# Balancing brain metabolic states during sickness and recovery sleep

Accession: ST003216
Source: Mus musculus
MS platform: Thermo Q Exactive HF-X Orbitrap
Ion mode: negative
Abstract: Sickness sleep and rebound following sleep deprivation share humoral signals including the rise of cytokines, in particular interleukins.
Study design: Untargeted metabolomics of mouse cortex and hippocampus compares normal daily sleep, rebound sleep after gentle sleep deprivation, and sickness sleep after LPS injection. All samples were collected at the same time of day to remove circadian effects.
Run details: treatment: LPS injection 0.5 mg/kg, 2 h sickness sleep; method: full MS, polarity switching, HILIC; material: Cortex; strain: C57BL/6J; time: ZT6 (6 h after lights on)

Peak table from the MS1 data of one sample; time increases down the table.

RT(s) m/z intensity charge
561 152.9957 4.4e5 -
561 362.9980 4.0e5 -
561 96.9930 3.9e5 -
561 86.0247 3.6e5 -
561 244.9080 3.4e5 -
561 238.9611 3.3e5 -
561 92.0474 2.9e5 -
561 130.0953 2.8e5 -
562 174.0239 3.9e6 -
562 371.0706 2.0e6 -
562 74.0247 1.6e6 -
562 108.0423 7.6e5 -
562 411.0782 6.4e5 -
562 320.9872 6.0e5 -
562 532.1547 5.8e5 -
562 256.2360 3.2e5 -
564 273.0380 2.8e6 -
564 174.0308 2.4e6 -
564 161.0454 7.5e5 -
564 273.9660 4.2e5 -
564 307.1145 3.0e5 -
565 386.0622 9.7e5 -
565 166.0289 4.0e5 -
565 329.0601 3.6e5 -
566 80.9746 3.7e6 -
566 87.0450 3.1e6 -
566 156.9459 1.7e6 -
566 368.0362 7.7e5 -
566 89.0442 4.3e5 -
566 94.0379 3.5e5 -
566 382.1003 3.3e5 -
566 131.0348 2.9e5 -
568 80.9746 3.3e6 -
568 84.0090 1.8e6 -
568 304.0438 1.2e6 -
568 478.0901 3.5e5 -
569 117.0192 4.0e6 -
569 96.9695 2.4e6 -
569 300.0488 1.3e6 1
569 365.0018 1.2e6 -
569 351.0057 1.1e6 1
569 207.0144 5.5e5 -
569 230.0222 3.0e5 -
569 274.9801 2.7e5 -
569 350.0093 2.7e5 -
570 87.0451 3.4e6 -
570 135.0298 2.6e6 -
570 402.9866 1.8e6 -
570 366.9654 1.3e6 -
570 212.9625 1.1e6 -
570 171.0020 6.5e5 -
570 346.9701 6.0e5 -
570 515.0336 5.7e5 -
570 170.9878 5.3e5 -
570 382.0941 4.9e5 -
570 384.9761 4.2e5 -
570 103.0036 3.3e5 -
570 250.9727 2.8e5 -
571 93.0345 4.2e6 -
571 129.0920 2.5e6 -
571 248.9836 2.2e6 1
571 156.9460 1.5e6 -
571 270.9316 1.2e6 -
571 252.9883 8.4e5 -
571 192.9882 5.1e5 -
571 171.0029 4.9e5 -
571 180.8998 4.5e5 -
573 138.0195 3.7e6 1
573 156.0302 2.6e6 -
573 659.1145 5.1e5 1
573 312.9551 4.3e5 -
573 326.9608 4.1e5 -
573 131.0824 3.9e5 -
573 503.0279 3.3e5 -
573 247.0488 3.1e5 -
573 166.0511 3.1e5 -
574 147.0298 2.0e6 -
574 428.0263 2.0e6 1
574 274.1044 9.1e5 1
574 174.0881 6.2e5 -
574 555.0090 6.1e5 -
574 517.0241 3.4e5 -
574 80.7580 3.3e5 -
574 280.0227 3.1e5 -
574 117.0289 2.8e5 -
574 111.0199 2.8e5 -
575 115.0763 4.5e6 -
575 101.0607 4.3e6 -
575 121.0294 4.2e6 -
575 118.0225 2.9e6 -
575 487.1000 1.8e6 1
575 130.0508 1.6e6 -
575 647.0651 1.4e6 1
575 99.0087 9.6e5 -
575 498.9926 6.5e5 -
575 211.0012 4.5e5 -
575 117.0221 3.8e5 -
575 401.0253 3.6e5 -
575 464.9769 3.5e5 -
575 80.7588 2.7e5 -
576 229.0117 3.6e6 1
576 168.9907 1.7e6 -
576 401.0057 9.9e5 1
576 405.0104 8.2e5 -
576 341.0042 6.3e5 -
576 117.0293 5.3e5 -
576 119.0234 5.1e5 -
576 191.0197 4.1e5 -
576 169.0869 3.6e5 -
576 345.0104 3.4e5 -
576 553.0481 2.8e5 -
577 334.1255 7.2e5 1
577 493.0266 7.1e5 1
577 237.1244 6.6e5 1
577 158.9518 5.2e5 -
577 343.0569 3.5e5 -
577 233.0778 3.3e5 -
578 73.0294 3.3e6 1
578 129.0920 2.4e6 -
578 154.0621 1.0e6 1
579 129.0192 4.0e6 -
579 171.1390 1.6e6 -
579 89.0244 1.1e6 -
579 246.9680 9.3e5 -
579 429.0579 4.0e5 -
579 172.9578 3.0e5 -
580 258.0383 9.6e5 -
580 338.9885 5.2e5 -
580 261.0967 4.5e5 -
580 171.0411 3.2e5 -
582 253.0499 1.4e6 1
582 103.0400 1.2e6 -
582 251.0035 8.3e5 -
582 260.0887 3.1e5 -
583 317.0277 8.3e5 -
583 85.0294 7.7e5 -
583 234.9233 5.7e5 -
583 628.0567 4.0e5 1
583 130.0225 3.8e5 1
583 303.0527 3.3e5 -
583 105.9358 3.1e5 -
584 247.0306 2.2e6 -
584 302.5334 2.0e6 1
584 101.0243 1.4e6 1
584 275.1248 1.1e6 1
584 328.9807 9.5e5 1
584 259.0223 8.7e5 -
584 67.3431 4.6e5 -
584 303.0352 3.3e5 2
584 67.3437 3.0e5 -
585 210.0284 2.8e6 1
585 116.9284 8.2e5 -
585 147.0163 3.1e5 -
586 115.0763 4.3e6 -
586 273.0381 1.5e6 1
586 88.0403 6.9e5 -
586 147.0261 5.4e5 -
586 172.0251 4.5e5 -
586 147.0451 3.1e5 -
586 105.9698 2.8e5 -
587 239.0343 1.7e6 1
587 613.1403 1.4e6 1
587 140.0117 1.3e6 -
587 243.0274 1.1e6 -
587 230.1145 5.7e5 -
587 280.1036 3.7e5 -
587 158.9518 2.9e5 -
588 89.0244 1.0e6 -
588 448.0040 6.5e5 -
588 601.9865 3.9e5 -
588 853.0529 3.4e5 1
588 177.0403 3.0e5 -
589 346.0556 1.5e6 1
589 207.0145 1.3e6 1
589 503.9996 1.2e6 1
589 212.5074 6.2e5 -
589 170.9970 4.2e5 -
589 774.0702 3.9e5 -
589 106.5066 3.7e5 -
589 240.0183 3.2e5 -
589 290.9676 3.0e5 -
589 106.5078 2.9e5 -
591 121.0294 4.4e6 -
591 219.1753 3.2e6 -
591 134.0471 2.5e6 1
591 84.0090 1.4e6 -
591 145.0141 1.2e6 1
591 589.0237 3.5e5 -
592 138.0196 3.8e6 -
592 129.0920 2.5e6 -
592 73.0294 2.1e6 -
592 101.0243 1.1e6 -
592 173.0162 1.0e6 2
592 179.0560 8.3e5 -
592 488.0589 7.5e5 -
592 194.9057 7.2e5 -
592 351.0995 4.2e5 -
592 103.9988 3.6e5 -
593 229.0117 3.5e6 1
593 143.1076 3.3e6 -
593 145.0141 1.3e6 1
593 303.0127 7.9e5 -
593 217.9890 6.9e5 -
593 340.9975 4.7e5 -
594 259.9705 6.9e5 -
594 297.9553 6.4e5 -
595 101.0607 4.2e6 -
595 93.0345 4.1e6 -
595 445.0166 7.2e5 -
595 326.9886 7.2e5 -
595 219.9779 6.8e5 -
595 377.9216 3.9e5 -
595 379.0075 3.5e5 -
597 158.9251 2.0e6 -
597 196.8947 1.5e6 -
597 335.9655 9.9e5 -
597 457.8882 8.3e5 -
597 770.9162 4.9e5 -
597 672.9390 3.8e5 -
597 574.9618 2.8e5 -
598 433.9423 6.9e5 -
600 78.9645 5.7e5 -
600 80.9632 5.4e5 -
600 176.9311 5.2e5 -
601 101.0607 4.5e6 -
601 158.9252 3.6e6 -
601 133.0141 1.7e6 -
601 488.8772 1.4e6 -
601 531.9194 9.3e5 -
601 629.8963 5.7e5 -
601 300.9091 2.7e5 -
602 157.1232 4.1e6 -
602 322.0444 3.9e6 1
602 333.0591 1.2e6 1
602 420.0214 8.2e5 -
602 294.9274 6.5e5 -
602 86.9746 5.5e5 -
602 586.8543 4.9e5 -
602 202.9323 4.5e5 -
602 97.2481 3.2e5 -
602 73.2317 2.8e5 -
602 96.6920 2.8e5 -
603 610.8001 1.3e6 -
603 398.8859 1.0e6 -
603 298.8583 5.1e5 -
603 496.8630 2.8e5 -
603 135.0450 2.7e5 -
604 277.0328 2.7e6 1
604 87.0087 1.4e6 -
604 89.0244 1.4e6 -
604 125.0243 9.5e5 -
604 141.0192 5.0e5 -
604 194.9700 3.1e5 -
605 161.0454 3.6e6 1
605 96.9618 2.3e6 -
605 316.8688 1.3e6 -
605 99.0086 3.8e5 -
605 397.8894 3.4e5 -
606 156.9459 4.3e6 -
606 87.0451 2.8e6 -
606 216.9283 1.8e6 -
606 176.9331 6.2e5 -
606 179.0523 5.0e5 -
606 285.0187 4.2e5 -
606 133.0254 4.1e5 -
606 127.0764 3.8e5 -
606 198.9178 3.5e5 -
607 314.9053 1.2e6 -
607 394.8558 8.2e5 -
607 412.8821 7.0e5 -
609 156.9460 3.8e6 -
609 138.0195 3.7e6 -
609 87.0451 3.6e6 -
609 334.8796 2.4e6 1
609 272.9336 1.6e6 -
609 275.0215 1.6e6 1
609 308.0574 9.5e5 -
609 370.9102 7.6e5 -
609 454.9761 3.3e5 -
609 436.8276 3.0e5 -
610 89.0244 3.5e6 -
610 238.9769 1.7e6 -
610 356.9993 1.7e6 1
610 71.0138 7.9e5 -
610 237.9806 4.6e5 -
610 72.9930 4.3e5 -
610 478.9218 3.4e5 -
610 231.0985 2.8e5 -
611 129.0921 2.5e6 -
611 230.9910 2.1e6 -
612 157.1233 4.5e6 -
612 274.0252 7.9e5 -
612 261.0380 3.5e5 -
613 89.0244 3.3e6 1
613 560.1405 1.2e6 1
613 231.1349 8.5e5 -
613 96.9773 6.0e5 -
613 132.5685 2.9e5 -
613 133.4620 2.8e5 -
613 308.9920 2.7e5 -
616 101.0607 4.3e6 1
616 143.1076 3.3e6 -
616 129.0920 2.4e6 -
616 221.0601 1.5e6 1
616 266.0881 3.5e5 -
618 121.0294 4.1e6 -
618 93.0345 4.0e6 -
618 189.0516 5.9e5 -
619 135.0298 3.4e6 -
619 219.1753 3.0e6 -
619 236.9026 1.1e6 -
620 171.1390 1.5e6 -
620 168.9907 7.9e5 -
620 387.0099 3.5e5 -
621 289.0329 2.5e6 1
622 156.9460 4.2e6 -
622 135.0298 4.0e6 1
622 138.0195 3.7e6 -
622 254.9133 3.1e6 -
622 73.0294 2.0e6 -
622 207.0145 8.9e5 -
622 535.0374 3.8e5 -
622 394.8462 2.9e5 -
622 392.8924 2.7e5 -
623 319.0434 2.0e6 1
623 174.9471 1.8e6 -
623 205.0352 8.9e5 1
623 80.9746 6.9e5 -
623 314.8802 6.0e5 -
623 294.9153 4.6e5 -
623 417.0204 3.0e5 -
624 216.9283 1.1e6 -
625 196.8948 1.2e6 -
625 282.0201 6.7e5 2
625 152.9862 3.8e5 -
628 217.9624 2.9e5 -
629 157.1233 4.1e6 -
629 138.0196 3.7e6 -
629 241.0119 6.8e5 -
629 80.9746 6.4e5 -
629 289.1153 5.5e5 1
629 135.0451 2.8e5 -
630 101.0607 4.3e6 -
630 129.0920 2.4e6 -
631 134.0471 7.3e5 -
631 426.0222 5.0e5 -
632 143.1077 3.1e6 -
632 429.0876 2.5e6 1
632 180.5217 1.7e6 2
632 538.0150 1.2e6 1
632 425.0808 4.3e5 -
633 460.0277 1.3e6 1
633 725.1098 6.2e5 1
633 384.0326 5.1e5 1
633 363.0479 4.1e5 -
635 156.9460 4.2e6 -
635 116.9284 4.9e5 -
635 482.0096 4.6e5 1
635 536.0691 4.3e5 -
635 440.0281 3.3e5 -
637 115.0400 9.3e5 -
637 134.0472 7.0e5 -
637 252.9242 3.5e5 -
638 80.9746 6.2e5 -
638 147.0298 3.8e5 -
639 121.0294 4.1e6 -
639 166.9936 1.6e6 -
639 241.0595 1.1e6 1
640 194.9058 9.3e5 -
640 275.0885 7.0e5 1
640 96.9772 3.2e5 -
641 356.9993 2.8e6 1
641 519.0522 1.9e6 1
641 196.8948 1.3e6 -
641 416.9661 7.2e5 -
641 336.9998 6.3e5 -
641 378.9812 4.5e5 -
641 265.1478 4.2e5 -
641 274.8723 2.9e5 -
642 165.0404 2.5e6 1
642 314.8897 1.2e6 -
642 116.9284 9.7e5 -
642 96.9601 7.0e5 -
642 202.9879 5.6e5 -
642 313.0039 4.7e5 -
642 358.9477 4.3e5 -
642 147.0298 4.2e5 -
642 261.0727 3.1e5 -
642 456.9684 2.9e5 -
644 434.9863 3.0e6 1
644 401.0601 2.1e6 1
644 209.0302 2.0e6 -
644 234.9234 1.7e6 -
644 563.1133 1.2e6 -
644 252.9340 4.7e5 -
644 96.0090 3.4e5 -
644 476.9425 3.3e5 -
645 285.0728 4.2e6 1
645 374.8660 7.4e5 -
645 372.9023 6.8e5 -
